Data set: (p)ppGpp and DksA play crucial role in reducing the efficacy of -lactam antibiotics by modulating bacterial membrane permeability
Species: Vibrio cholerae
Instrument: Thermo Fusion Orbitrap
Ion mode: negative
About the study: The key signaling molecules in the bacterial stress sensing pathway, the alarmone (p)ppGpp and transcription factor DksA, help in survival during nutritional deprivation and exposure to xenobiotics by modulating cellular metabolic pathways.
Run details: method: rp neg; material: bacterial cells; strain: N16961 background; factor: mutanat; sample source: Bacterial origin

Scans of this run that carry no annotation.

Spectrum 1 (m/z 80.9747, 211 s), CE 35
above 50% of base peak: 65.1186, 54.7177, 65.8500, 58.2094, 58.8377, 57.2748, 51.9043, 54.7379, 51.4571

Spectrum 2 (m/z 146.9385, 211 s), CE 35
above 50% of base peak: 61.9881

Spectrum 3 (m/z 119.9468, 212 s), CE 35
above 50% of base peak: 61.9880
4-15%: 107.5445, 109.0555, 55.4914, 115.0583, 55.6664, 114.7753, 76.4892, 113.6388, 82.2409

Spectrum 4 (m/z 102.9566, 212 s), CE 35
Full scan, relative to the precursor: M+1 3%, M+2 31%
above 50% of base peak: 82.1405, 83.0616

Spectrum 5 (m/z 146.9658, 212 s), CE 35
above 50% of base peak: 61.9881

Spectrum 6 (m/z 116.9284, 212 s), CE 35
above 50% of base peak: 99.9255, 116.9282
4-15%: 73.0290
below 4%: 50.0551

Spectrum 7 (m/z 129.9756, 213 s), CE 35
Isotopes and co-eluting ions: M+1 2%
above 50% of base peak: 61.9880
below 4%: 88.0339, 100.8860, 65.0372, 83.9292, 52.9809, 97.8972, 126.9464, 61.9618, 99.9871

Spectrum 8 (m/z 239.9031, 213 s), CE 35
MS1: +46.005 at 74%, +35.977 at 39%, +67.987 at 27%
above 50% of base peak: 92.1036, 154.0504, 61.9982, 198.7643, 67.0078, 99.0336, 67.8998

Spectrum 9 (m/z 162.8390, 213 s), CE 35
above 50% of base peak: 162.8382
15-50%: 104.8200, 60.3499, 152.8342, 103.4526, 67.7278, 106.4033

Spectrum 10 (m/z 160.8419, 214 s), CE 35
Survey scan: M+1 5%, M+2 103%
above 50% of base peak: 160.8417, 147.5139, 122.3647, 62.5786, 121.3602
15-50%: 65.1674, 51.3092, 73.1220, 76.2852, 109.6985, 98.4144, 158.2950, 56.8795, 76.9294, 74.7047

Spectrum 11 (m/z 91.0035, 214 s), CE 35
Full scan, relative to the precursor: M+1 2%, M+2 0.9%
above 50% of base peak: 58.9116, 52.3220, 58.9235, 58.9277, 82.5803, 59.7334, 51.7196

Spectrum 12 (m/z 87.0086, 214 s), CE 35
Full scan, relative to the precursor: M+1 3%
above 50% of base peak: 70.8182, 67.5555, 62.8722, 50.0307, 51.5386

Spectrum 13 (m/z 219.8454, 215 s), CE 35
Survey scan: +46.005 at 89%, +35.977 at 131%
above 50% of base peak: 205.1227, 193.9798, 151.9846, 97.0846

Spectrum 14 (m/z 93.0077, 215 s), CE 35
above 50% of base peak: 91.0593, 62.7067, 62.3999, 62.1726, 68.8115

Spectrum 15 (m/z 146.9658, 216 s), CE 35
above 50% of base peak: 61.9881

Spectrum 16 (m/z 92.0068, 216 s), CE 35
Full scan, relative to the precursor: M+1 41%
above 50% of base peak: 85.9071, 73.0988, 87.0714, 87.9700

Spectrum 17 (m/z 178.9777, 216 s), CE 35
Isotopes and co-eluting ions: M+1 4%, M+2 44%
above 50% of base peak: 90.9979, 134.9876
4-15%: 152.0896, 104.1169, 94.1273

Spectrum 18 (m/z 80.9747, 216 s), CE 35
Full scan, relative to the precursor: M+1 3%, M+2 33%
above 50% of base peak: 59.7669, 54.8043, 68.1866

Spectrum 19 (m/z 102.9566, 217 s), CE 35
above 50% of base peak: 75.8743, 52.1347, 56.0036, 71.5196

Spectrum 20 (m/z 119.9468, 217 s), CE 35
above 50% of base peak: 61.9881
4-15%: 57.6583, 64.9470, 87.5915, 56.4680, 84.5237

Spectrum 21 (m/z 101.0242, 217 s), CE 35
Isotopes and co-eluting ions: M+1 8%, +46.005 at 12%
above 50% of base peak: 92.1514, 61.7205, 59.3446, 57.7833, 60.0390, 50.8081, 62.2671, 84.7871

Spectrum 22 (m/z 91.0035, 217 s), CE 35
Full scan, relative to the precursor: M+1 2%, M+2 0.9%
above 50% of base peak: 51.4885, 50.6459, 50.3508, 56.3785

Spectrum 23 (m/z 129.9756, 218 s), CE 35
above 50% of base peak: 61.9881
below 4%: 115.2748, 58.0297, 69.3498, 124.7357, 71.3092, 106.3157, 58.0330, 61.1739

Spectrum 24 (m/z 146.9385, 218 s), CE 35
above 50% of base peak: 61.9881

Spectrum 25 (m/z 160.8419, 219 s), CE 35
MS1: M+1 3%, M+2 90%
above 50% of base peak: 160.8416
15-50%: 104.9859, 131.0974, 62.9671

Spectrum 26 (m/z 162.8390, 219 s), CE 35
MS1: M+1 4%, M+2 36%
above 50% of base peak: 162.8385, 149.9977
15-50%: 92.5637, 150.0114, 81.7648, 67.6468, 87.1889, 53.0901, 138.6624

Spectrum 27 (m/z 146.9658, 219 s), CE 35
above 50% of base peak: 61.9881

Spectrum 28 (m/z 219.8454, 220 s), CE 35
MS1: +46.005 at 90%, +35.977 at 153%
above 50% of base peak: 129.8672, 64.9157, 215.1202, 63.0400

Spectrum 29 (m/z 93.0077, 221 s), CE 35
above 50% of base peak: 55.4758, 58.3787, 57.1394

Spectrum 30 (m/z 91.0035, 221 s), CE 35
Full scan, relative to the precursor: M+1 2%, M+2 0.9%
above 50% of base peak: 67.4346, 51.9356, 58.6017, 68.4460, 66.1483, 88.1990, 67.5108
